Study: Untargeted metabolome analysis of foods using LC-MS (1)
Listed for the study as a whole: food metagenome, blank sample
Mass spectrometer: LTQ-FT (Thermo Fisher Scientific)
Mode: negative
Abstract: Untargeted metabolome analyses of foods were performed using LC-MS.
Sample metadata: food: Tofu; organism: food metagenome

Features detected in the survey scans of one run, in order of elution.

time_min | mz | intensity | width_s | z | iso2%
12.19 | 836.284 | 9.8e4 | 10 | 1 | -
12.19 | 859.283 | 9.2e4 | 12 | 1 | -
12.19 | 223.046 | 5.3e4 | 14 | - | -
12.19 | 1161.272 | 3.8e4 | 14 | 1 | -
12.19 | 1201.403 | 3.2e4 | 10 | 1 | -
12.19 | 435.045 | 2.2e4 | 14 | - | -
12.19 | 763.153 | 1.6e4 | 16 | - | -
12.22 | 1288.413 | 7.5e4 | 10 | 1 | -
12.22 | 601.140 | 2.7e4 | 20 | - | -
12.22 | 421.036 | 2.4e4 | 14 | - | -
12.22 | 423.034 | 1.8e4 | 18 | - | -
12.25 | 781.192 | 8.8e4 | 18 | - | -
12.25 | 1063.372 | 8.4e4 | 8 | 1 | -
12.25 | 662.133 | 4.8e4 | 13 | 1 | 20
12.25 | 1108.347 | 4.7e4 | 14 | 1 | 21
12.25 | 1004.253 | 4.3e4 | 8 | - | -
12.25 | 552.460 | 3.1e4 | 17 | - | -
12.25 | 920.313 | 2.9e4 | 10 | - | -
12.25 | 740.109 | 1.5e4 | 8 | - | -
12.29 | 1247.318 | 8.2e4 | 10 | 1 | -
12.29 | 1270.403 | 5.1e4 | 16 | 1 | -
12.29 | 120.837 | 3.2e4 | 16 | - | -
12.29 | 477.147 | 2.6e4 | 25 | - | -
12.29 | 1229.305 | 2.0e4 | 21 | 1 | -
12.29 | 970.340 | 1.8e4 | 8 | - | -
12.29 | 1209.360 | 1.6e4 | 12 | - | -
12.32 | 889.223 | 9.0e4 | 12 | 1 | -
12.32 | 533.137 | 7.5e4 | 18 | 1 | -
12.32 | 236.078 | 7.0e4 | 16 | - | -
12.32 | 1012.280 | 5.8e4 | 12 | 1 | -
12.32 | 989.195 | 5.2e4 | 10 | 1 | -
12.32 | 702.152 | 4.8e4 | 16 | 1 | -
12.32 | 690.551 | 2.9e4 | 6 | - | -
12.32 | 984.319 | 2.7e4 | 10 | - | -
12.32 | 202.036 | 2.1e4 | 16 | - | -
12.32 | 973.222 | 1.8e4 | 8 | - | -
12.35 | 547.104 | 6.8e4 | 16 | - | -
12.35 | 665.146 | 6.0e4 | 21 | 1 | -
12.35 | 1168.263 | 4.8e4 | 12 | 1 | -
12.35 | 693.120 | 2.8e4 | 8 | - | -
12.35 | 872.187 | 2.8e4 | 10 | - | -
12.35 | 788.187 | 2.3e4 | 10 | - | -
12.35 | 910.143 | 2.2e4 | 10 | - | -
12.35 | 1167.342 | 2.2e4 | 12 | - | -
12.35 | 647.077 | 2.1e4 | 12 | - | -
12.35 | 850.228 | 1.7e4 | 12 | - | -
12.35 | 360.034 | 1.7e4 | 19 | - | -
12.38 | 746.169 | 9.3e4 | 10 | 1 | -
12.38 | 826.144 | 7.0e4 | 14 | 1 | -
12.38 | 1088.287 | 5.7e4 | 10 | 1 | -
12.38 | 825.222 | 5.7e4 | 10 | 1 | -
12.38 | 928.252 | 2.7e4 | 25 | 1 | -
12.38 | 191.020 | 2.3e4 | 18 | - | -
12.38 | 1089.209 | 2.2e4 | 8 | - | -
12.41 | 925.236 | 1.0e5 | 12 | 1 | 10
12.41 | 1042.244 | 8.8e4 | 16 | 1 | 15
12.41 | 618.189 | 4.7e4 | 25 | 1 | -
12.41 | 1062.285 | 4.2e4 | 10 | 1 | -
12.41 | 903.277 | 3.8e4 | 16 | 1 | -
12.41 | 963.191 | 3.4e4 | 12 | 1 | -
12.41 | 1026.270 | 3.2e4 | 16 | 1 | -
12.41 | 636.191 | 2.5e4 | 14 | - | -
12.41 | 1009.234 | 2.3e4 | 8 | - | -
12.41 | 1278.387 | 2.2e4 | 8 | 1 | -
12.41 | 715.243 | 2.0e4 | 16 | - | -
12.41 | 483.105 | 1.8e4 | 12 | - | -
12.45 | 586.094 | 8.2e4 | 16 | 1 | -
12.45 | 1141.338 | 7.8e4 | 10 | 1 | 19
12.45 | 1220.390 | 6.3e4 | 12 | 1 | 16
12.45 | 576.125 | 4.7e4 | 17 | 1 | -
12.45 | 1015.320 | 3.1e4 | 10 | 1 | -
12.45 | 435.082 | 2.7e4 | 14 | - | -
12.45 | 613.832 | 2.7e4 | 21 | - | -
12.45 | 936.267 | 2.7e4 | 8 | - | -
12.45 | 690.558 | 2.6e4 | 18 | - | -
12.45 | 1179.293 | 2.5e4 | 12 | 1 | -
12.45 | 497.073 | 2.4e4 | 14 | - | -
12.45 | 723.141 | 2.0e4 | 10 | - | -
12.45 | 394.606 | 1.8e4 | 19 | - | -
12.45 | 1202.380 | 1.7e4 | 12 | - | -
12.48 | 856.252 | 7.7e4 | 19 | 1 | 25
12.48 | 323.029 | 4.1e4 | 17 | - | -
12.48 | 700.126 | 3.8e4 | 16 | 1 | -
12.48 | 993.300 | 3.1e4 | 12 | 1 | 33
12.48 | 789.202 | 2.4e4 | 25 | - | -
12.48 | 651.182 | 2.1e4 | 12 | - | -
12.48 | 536.153 | 1.9e4 | 10 | - | -
12.48 | 1381.075 | 1.6e4 | 16 | - | -
12.51 | 838.242 | 5.1e4 | 14 | 1 | 22
12.51 | 815.155 | 3.2e4 | 14 | 1 | 39
12.51 | 613.851 | 2.7e4 | 14 | - | -
12.51 | 789.234 | 2.2e4 | 14 | - | -
12.54 | 1157.275 | 1.8e4 | 18 | 1 | 47
12.58 | 650.103 | 5.9e4 | 16 | 1 | -
12.61 | 1002.215 | 1.9e4 | 20 | 1 | 26
12.61 | 335.990 | 1.9e4 | 20 | - | -
12.61 | 740.097 | 1.8e4 | 14 | - | -
12.67 | 793.136 | 4.0e4 | 20 | 1 | 64
12.67 | 625.116 | 1.7e4 | 14 | - | -
12.67 | 777.161 | 1.7e4 | 20 | - | -
